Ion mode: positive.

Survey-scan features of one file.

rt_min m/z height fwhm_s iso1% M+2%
7.48 165.978 8.1e0 4 - -
7.49 112.960 1.8e1 5 - -
7.49 113.012 1.1e1 4 - -
7.49 100.011 1.0e1 5 - -
7.50 165.123 2.4e1 3 - -
7.50 158.003 1.5e1 4 - -
7.50 110.516 7.1e0 6 - -
7.51 145.930 1.4e1 4 - -
7.53 117.934 8.1e0 4 - -
7.53 147.116 2.3e1 8 - -
7.53 185.986 1.4e1 11 - -
7.54 169.978 2.2e1 5 - -
7.55 157.993 9.1e0 4 - -
7.56 133.103 2.2e1 5 - -
7.56 156.961 7.1e0 4 - -
7.57 182.979 2.7e1 6 - -
7.57 195.585 6.3e0 5 - -
7.58 125.095 1.4e1 4 - -
7.58 151.107 1.4e1 5 - -
7.58 683.460 1.2e1 5 - -
7.59 354.238 3.9e1 5 - -
7.59 367.156 3.3e1 7 - -
7.59 169.981 2.0e1 9 - -
7.59 390.161 1.0e1 5 - -
7.59 596.316 8.3e0 3 - -
7.59 389.163 2.3e1 4 - -
7.59 175.068 7.1e0 4 - -
7.60 128.949 4.8e1 6 - -
7.60 112.967 1.5e1 5 - -
7.61 362.284 3.1e1 5 - -
7.61 481.320 1.8e1 4 - -
7.61 167.137 1.4e1 3 - -
7.62 387.172 5.1e1 7 - -
7.62 177.124 3.6e1 6 20 -
7.62 507.365 1.3e1 5 - -
7.62 139.994 1.3e1 7 - -
7.63 253.070 1.4e1 4 - -
7.64 111.984 2.7e1 8 - -
7.64 301.251 1.3e1 3 - -
7.64 600.298 1.1e1 6 - -
7.64 114.977 1.0e1 4 - -
7.64 117.958 9.1e0 6 - -
7.65 599.322 1.3e1 3 - -
7.65 241.879 1.2e1 4 - -
7.66 239.063 1.3e1 5 - -
7.66 140.985 1.1e1 5 - -
7.68 154.999 3.0e1 12 - -
7.69 137.132 9.6e0 7 - -
7.69 113.011 8.1e0 6 - -
7.71 180.146 2.0e1 6 - -
7.71 130.008 7.1e0 7 - -
7.72 115.962 1.5e1 4 - -
7.73 115.965 1.7e1 5 - -
7.74 171.997 2.1e1 15 - -
7.75 110.516 8.1e0 3 - -
7.75 142.987 8.1e0 3 - -
7.76 143.962 1.8e1 3 - -
7.76 129.952 7.0e0 5 - -
7.77 101.071 6.1e0 5 - -
7.79 185.987 1.3e1 5 - -
7.80 154.997 3.1e1 5 - -
7.80 115.965 1.9e1 3 - -
7.80 112.955 1.5e1 4 - -
7.80 157.997 1.3e1 5 - -
7.81 139.992 1.8e1 5 - -
7.81 110.519 8.1e0 5 - -
7.84 169.977 2.4e1 7 - -
7.84 142.956 8.8e0 5 - -
7.85 182.982 3.3e1 9 - -
7.85 147.965 8.1e0 8 - -
7.85 153.121 6.1e0 4 - -
7.86 201.008 2.4e1 11 - -
7.86 137.987 8.8e0 8 - -
7.86 101.505 7.1e0 5 - -
7.87 111.983 2.7e1 5 - -
7.87 102.090 2.1e1 21 - -
7.87 117.961 1.2e1 4 - -
7.88 114.974 1.1e1 5 - -
7.89 156.970 2.0e1 4 - -
7.89 130.007 1.1e1 6 - -
7.90 241.886 3.0e1 4 - -
7.90 115.961 2.0e1 5 - -
7.91 111.980 3.0e1 17 - -
7.91 112.957 1.4e1 5 - -
7.91 113.013 1.2e1 8 - -
7.92 607.304 2.1e1 3 - -
7.92 159.964 1.6e1 8 - -
7.93 283.243 2.4e1 7 - -
7.93 241.882 2.1e1 7 - -
7.94 312.116 1.2e1 5 - -
7.94 249.062 8.3e0 4 - -
7.95 639.238 4.7e1 7 - -
7.97 114.970 1.8e1 5 - -
7.97 169.977 1.6e1 8 - -
7.97 485.293 8.1e0 4 - -
7.98 513.273 1.5e1 6 - -
7.98 607.291 1.4e1 3 - -
7.98 158.005 1.2e1 6 - -
7.98 302.256 1.2e1 2 - -
8.00 111.519 1.9e1 16 - -
